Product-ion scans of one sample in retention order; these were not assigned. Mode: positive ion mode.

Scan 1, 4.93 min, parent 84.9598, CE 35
M/Z|I
61.4768|0.97
67.0082|0.95
71.6520|1.00
72.1790|0.91
78.8570|0.97
80.5296|0.96
82.4371|0.99
82.7084|0.94

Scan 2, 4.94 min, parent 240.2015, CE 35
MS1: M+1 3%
M/Z|I
53.4239|1.00
56.8321|0.97
66.1900|0.97
68.3559|0.91
96.4662|0.92
109.0968|0.96
178.3493|0.96
240.2018|0.99

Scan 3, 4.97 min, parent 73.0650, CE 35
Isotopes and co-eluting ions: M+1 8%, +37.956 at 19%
M/Z|I
55.0545|1.00
73.0652|0.50

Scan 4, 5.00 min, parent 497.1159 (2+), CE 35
M/Z|I
84.0449|0.12
119.7233|0.11
136.0623|1.00
177.0335|0.11
208.4599|0.10
221.8362|0.12
314.9293|0.10
348.0712|0.23
428.0384|0.48
437.1547|0.31
519.1114|0.12
566.1972|0.26
708.8220|0.10
719.3539|0.11

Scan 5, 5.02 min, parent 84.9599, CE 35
M/Z|I
55.6873|0.92
56.2132|0.97
58.1639|0.84
76.8328|1.00
81.8704|0.87
82.5692|0.93

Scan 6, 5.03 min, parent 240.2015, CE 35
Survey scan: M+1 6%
M/Z|I
90.0425|0.71
176.0531|0.67
185.8643|0.62
240.2027|1.00

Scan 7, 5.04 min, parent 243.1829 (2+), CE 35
M/Z|I
57.0701|0.04
62.0605|0.14
81.0703|0.21
84.0447|0.04
84.0814|0.11
86.0967|0.05
95.0859|0.04
102.0919|1.00
123.1174|0.32
128.1074|0.04
243.1838|0.46
302.1974|0.30
303.2003|0.05
424.3073|0.05

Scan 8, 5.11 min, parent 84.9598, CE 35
M/Z|I
58.8298|0.78
58.9005|0.83
59.4517|0.73
63.7854|1.00
73.2771|0.83
76.8616|0.88
79.8141|0.86

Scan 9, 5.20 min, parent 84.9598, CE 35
M/Z|I
77.1128|1.00

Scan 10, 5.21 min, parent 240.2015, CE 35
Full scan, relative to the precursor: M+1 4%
M/Z|I
82.0807|0.51
86.8780|0.53
102.1230|0.53
207.0938|0.54
240.2031|1.00

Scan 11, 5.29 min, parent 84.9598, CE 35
M/Z|I
58.5806|1.00
70.4946|0.95
80.9463|0.81

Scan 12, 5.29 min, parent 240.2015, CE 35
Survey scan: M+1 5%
M/Z|I
50.0400|0.96
86.9208|0.70
199.8538|0.83
219.1883|1.00
240.2025|1.00

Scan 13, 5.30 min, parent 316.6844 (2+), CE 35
M/Z|I
72.0811|0.36
74.0603|0.20
84.0810|0.48
129.1028|1.00
132.9953|0.21
141.0664|0.26
145.0352|0.55
159.0772|0.66
176.9853|0.42
216.1240|0.27
228.1716|0.25
285.1918|0.26
303.2032|0.20
446.2989|0.33

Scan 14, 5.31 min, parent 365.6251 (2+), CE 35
M/Z|I
50.3947|0.04
84.0449|0.50
102.0554|0.18
120.0447|0.10
130.0505|0.27
148.0612|0.17
168.0659|0.13
178.0730|1.00
179.0761|0.07
196.0614|0.05
214.0719|0.08
297.1106|0.10
356.1586|0.05
454.1502|0.05

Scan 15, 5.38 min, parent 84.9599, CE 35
M/Z|I
54.0264|1.00
61.0680|0.85
73.8861|0.88

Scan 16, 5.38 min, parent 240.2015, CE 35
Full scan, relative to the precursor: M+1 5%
M/Z|I
62.0665|0.58
114.9704|0.58
181.8576|0.61
240.2028|1.00

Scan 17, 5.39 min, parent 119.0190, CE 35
M/Z|I
63.0080|1.00
72.0809|0.63
90.8948|0.52
91.0546|0.88
105.0036|0.95

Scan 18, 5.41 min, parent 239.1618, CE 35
M/Z|I
67.0544|0.19
73.0471|0.44
91.0577|0.23
124.8658|0.22
126.1699|0.19
129.0921|0.23
174.7884|0.19
182.8165|0.21
239.1635|1.00

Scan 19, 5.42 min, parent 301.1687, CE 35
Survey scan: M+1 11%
M/Z|I
56.9650|0.43
72.0809|0.30
83.0133|0.29
84.9599|0.96
86.0966|0.43
116.0711|0.36
180.1698|0.33
217.1112|0.32
228.9577|0.28
233.1438|0.38
239.7767|0.28
266.9176|0.27
273.9507|0.29
301.1700|1.00

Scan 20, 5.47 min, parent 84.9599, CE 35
M/Z|I
50.3163|1.00
54.1770|0.89
60.3585|0.77
82.2357|0.77

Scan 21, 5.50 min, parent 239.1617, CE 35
M/Z|I
70.8798|0.21
73.0471|0.42
89.0601|0.36
95.0858|0.37
111.8637|0.22
133.0861|0.26
141.8920|0.23
210.2051|0.25
239.1624|1.00

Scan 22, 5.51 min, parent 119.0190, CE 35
M/Z|I
54.1522|0.53
72.0447|0.75
72.0812|0.82
81.8291|0.53
91.0545|1.00
113.5616|0.54

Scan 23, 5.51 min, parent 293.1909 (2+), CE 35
M/Z|I
59.0494|0.15
62.0603|0.18
81.0701|0.27
84.0810|0.18
102.0919|1.00
123.1174|0.61
145.0501|0.27
149.0240|0.68
173.5475|0.17
193.1390|1.00
193.6412|0.21
202.1081|0.73
293.1920|0.38
324.2173|0.15

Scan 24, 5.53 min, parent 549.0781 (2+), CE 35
M/Z|I
114.0376|0.07
136.0623|1.00
159.0590|0.14
312.0507|0.12
317.0583|0.11
330.0621|0.14
410.0285|0.12
428.0393|0.28
458.0600|0.07
500.0929|0.10
549.0809|0.37
572.1436|0.13
590.1534|0.12
670.1226|0.13

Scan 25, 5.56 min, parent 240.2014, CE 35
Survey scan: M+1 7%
M/Z|I
52.0818|0.81
83.9648|0.56
220.2402|0.60
240.2020|1.00

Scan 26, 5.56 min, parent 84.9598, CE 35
M/Z|I
53.0048|0.95
53.4971|0.91
69.8062|0.84
70.4568|0.90
74.2648|1.00
74.4305|0.83

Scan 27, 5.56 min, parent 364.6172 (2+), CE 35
M/Z|I
84.0449|0.57
102.0552|0.28
120.0448|0.14
130.0505|0.42
148.0609|0.19
168.0660|0.15
173.5482|0.36
176.0574|0.18
187.1081|0.31
295.0951|1.00
296.0984|0.12
313.1057|0.15
341.1005|0.30
452.1340|0.15

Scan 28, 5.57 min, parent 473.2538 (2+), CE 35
M/Z|I
70.0655|0.05
72.0812|0.28
86.0969|1.00
185.1656|0.72
186.1691|0.07
213.1605|0.22
254.1259|0.07
328.1864|0.06
473.2568|0.07
517.2745|0.15
617.2076|0.05
618.3218|0.20
733.3513|0.42
734.3560|0.10

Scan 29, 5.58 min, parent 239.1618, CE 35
M/Z|I
50.0612|0.27
62.0285|0.27
73.0470|0.44
89.0601|1.00
117.0310|0.30
157.9478|0.27
232.2033|0.26
239.1625|0.95

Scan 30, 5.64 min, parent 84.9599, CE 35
M/Z|I
50.3493|0.85
69.0844|0.76
70.1965|1.00

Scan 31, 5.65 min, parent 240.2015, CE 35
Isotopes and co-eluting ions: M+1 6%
M/Z|I
66.8431|0.38
68.9472|0.33
73.2466|0.34
90.8557|0.37
91.8279|0.36
138.7800|0.37
154.6112|0.35
197.7607|0.31
209.9931|0.38
240.2025|1.00

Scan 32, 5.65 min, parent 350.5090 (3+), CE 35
M/Z|I
70.0655|0.60
72.0811|0.38
88.0398|0.28
112.0872|0.31
116.0710|0.28
120.0812|0.58
158.0930|0.38
173.5359|0.37
175.1196|0.48
187.1088|1.00
246.1568|0.91
409.7003|0.33
418.2115|0.32
418.7156|0.41

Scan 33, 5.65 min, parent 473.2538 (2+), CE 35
M/Z|I
52.8901|0.30
61.6873|0.31
62.9615|0.30
69.7070|0.36
72.7993|0.32
86.0966|1.00
86.9982|0.33
92.6370|0.34
95.2343|0.32
105.1781|0.31
107.9378|0.33
120.6767|0.38
147.8501|0.32
327.7027|0.30

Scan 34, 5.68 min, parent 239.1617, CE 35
M/Z|I
73.0651|0.22
89.0600|0.34
146.8283|0.22
149.8264|0.25
239.1626|1.00

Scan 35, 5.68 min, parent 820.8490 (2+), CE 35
M/Z|I
68.9000|0.20
69.1805|0.19
120.4567|0.19
128.0709|0.43
173.0927|1.00
173.5467|0.71
222.6348|0.19
239.1032|0.21
262.1410|0.52
302.1363|0.56
427.1829|0.19
534.2440|0.33
719.3094|0.40
757.9558|0.20

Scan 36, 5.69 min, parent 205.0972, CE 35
M/Z|I
55.9347|0.42
81.0702|0.70
91.0547|0.57
93.0703|0.50
114.9720|0.58
118.0656|0.62
121.1017|0.68
131.0858|0.78
146.0609|0.55
149.0241|0.50
149.9818|0.43
150.0083|0.42
188.0714|0.58
190.9968|1.00

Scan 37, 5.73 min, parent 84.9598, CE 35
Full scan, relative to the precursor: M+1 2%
M/Z|I
55.8541|1.00
56.9248|0.92
60.7038|0.86
61.1025|0.79
61.7948|0.78
71.4651|0.82
82.8151|0.86

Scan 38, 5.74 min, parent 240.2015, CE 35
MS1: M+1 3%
M/Z|I
69.7712|0.39
73.3215|0.44
134.6655|0.42
173.5362|1.00
189.8165|0.50
240.2014|0.93

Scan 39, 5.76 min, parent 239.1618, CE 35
M/Z|I
57.0702|0.28
73.0472|0.31
91.0577|0.36
119.1293|0.24
131.0045|0.23
175.1385|0.25
239.1628|1.00

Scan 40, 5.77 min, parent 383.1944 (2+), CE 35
M/Z|I
52.0293|0.27
74.0604|0.53
101.4845|0.28
124.6790|0.27
129.1028|0.64
173.5471|0.98
187.1447|1.00
211.5541|0.29
267.2561|0.30
272.4875|0.31
321.8940|0.28
491.7924|0.27
551.2503|0.40
639.5788|0.28

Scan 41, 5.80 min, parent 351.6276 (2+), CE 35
M/Z|I
69.1020|0.08
84.0448|0.25
120.0450|0.47
129.0782|0.09
130.0503|0.16
149.0589|0.15
149.9938|0.14
150.0032|0.09
158.3055|0.09
168.0662|0.13
173.5362|0.13
178.0731|1.00
297.1105|0.17
481.5981|0.09

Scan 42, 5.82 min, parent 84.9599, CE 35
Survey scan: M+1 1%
M/Z|I
61.0456|0.82
61.2939|0.85
63.9870|0.87
76.7758|1.00

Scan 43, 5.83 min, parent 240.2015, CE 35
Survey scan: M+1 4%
M/Z|I
70.3748|0.43
88.9400|0.40
112.3070|0.42
173.5462|1.00
184.2011|0.39
240.2023|0.50

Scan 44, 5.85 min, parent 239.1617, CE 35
M/Z|I
73.0472|0.59
197.1145|0.33
239.1626|1.00

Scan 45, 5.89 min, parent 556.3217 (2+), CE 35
M/Z|I
69.8998|0.09
70.0654|0.18
73.2141|0.08
86.0969|0.19
116.0711|0.25
129.1028|0.10
157.1384|0.10
188.4901|0.08
197.1288|0.09
197.1393|0.09
200.5107|0.09
206.6969|0.10
535.0102|0.09
556.3246|1.00

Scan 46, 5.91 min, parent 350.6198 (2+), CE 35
M/Z|I
84.0449|0.35
102.0553|0.18
120.0448|0.22
130.0505|0.29
148.0509|0.06
148.0611|0.10
168.0660|0.12
176.0573|0.18
214.0712|0.10
295.0949|1.00
296.0982|0.15
313.1051|0.18
372.5507|0.04
413.7189|0.04

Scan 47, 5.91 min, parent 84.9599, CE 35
M/Z|I
50.0564|0.83
51.5671|0.82
54.1840|0.77
57.8164|0.77
58.4006|0.77
64.5191|0.81
65.5391|0.84
71.7798|0.91
80.5926|1.00

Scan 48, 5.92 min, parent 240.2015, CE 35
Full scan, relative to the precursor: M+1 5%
M/Z|I
127.8501|0.66
133.0713|0.56
201.8885|0.66
240.2026|1.00

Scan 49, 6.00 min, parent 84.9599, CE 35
M/Z|I
52.0309|0.85
56.9650|1.00

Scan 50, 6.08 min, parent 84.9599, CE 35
M/Z|I
56.3722|0.85
56.6878|0.83
56.9651|1.00
57.2037|0.80
62.2280|0.74
71.3884|0.84
71.7338|0.84
76.9985|0.79
77.2920|0.78

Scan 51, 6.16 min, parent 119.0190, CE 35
M/Z|I
63.0080|1.00
80.8827|0.82
86.9930|0.79
87.0657|0.83

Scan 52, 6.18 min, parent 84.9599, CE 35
M/Z|I
53.9214|0.86
65.0151|0.90
73.0914|1.00
77.9856|0.90

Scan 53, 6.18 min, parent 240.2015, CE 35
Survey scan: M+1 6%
M/Z|I
50.2161|0.36
51.2229|0.34
55.6371|0.37
58.3966|0.42
66.8483|0.36
80.7264|0.40
93.6888|0.37
99.3588|0.40
100.4884|0.37
124.6843|0.40
130.6903|0.37
173.5359|0.71
240.2025|1.00

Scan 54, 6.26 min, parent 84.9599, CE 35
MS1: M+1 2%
M/Z|I
50.9195|1.00
60.9810|0.92
63.8522|0.78
65.4687|0.89

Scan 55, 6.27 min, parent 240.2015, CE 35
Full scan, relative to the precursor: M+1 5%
M/Z|I
73.1070|0.51
83.0022|0.47
232.8841|0.60
240.2029|1.00

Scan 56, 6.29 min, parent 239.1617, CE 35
M/Z|I
110.8897|0.19
148.1261|0.20
157.1560|0.20
212.8578|0.19
239.1634|1.00

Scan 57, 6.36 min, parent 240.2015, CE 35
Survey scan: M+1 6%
M/Z|I
50.4515|0.36
70.2727|0.34
73.2798|0.34
76.5299|0.38
85.3028|0.34
106.5489|0.35
108.4364|0.40
110.5182|0.39
162.5882|0.40
173.5483|0.68
199.6232|0.35
207.3502|0.36
219.9718|0.44
240.2025|1.00

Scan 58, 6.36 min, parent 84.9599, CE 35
M/Z|I
56.3501|1.00
69.9103|0.96
71.3692|0.92

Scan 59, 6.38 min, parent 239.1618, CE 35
M/Z|I
58.9938|0.21
73.0471|0.20
84.9218|0.18
87.9329|0.19
137.1149|0.18
170.1126|0.21
225.0619|0.29
239.1629|1.00

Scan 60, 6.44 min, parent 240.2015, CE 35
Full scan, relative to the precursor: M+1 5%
M/Z|I
50.8444|0.22
56.9563|0.23
57.1118|0.21
60.8308|0.20
61.1207|0.19
62.6594|0.21
70.4577|0.23
85.7948|0.23
113.5153|0.24
137.4350|0.22
173.5473|1.00
220.7774|0.22
240.2027|0.39

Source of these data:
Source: Vibrio cholerae
Instrument: Thermo Fusion Orbitrap
Study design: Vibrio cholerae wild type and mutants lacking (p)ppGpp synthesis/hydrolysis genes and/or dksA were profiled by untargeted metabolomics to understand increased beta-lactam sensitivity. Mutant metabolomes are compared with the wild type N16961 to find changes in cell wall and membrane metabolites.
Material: bacterial cells
Method: rp pos
Strain: N16961 background
Project: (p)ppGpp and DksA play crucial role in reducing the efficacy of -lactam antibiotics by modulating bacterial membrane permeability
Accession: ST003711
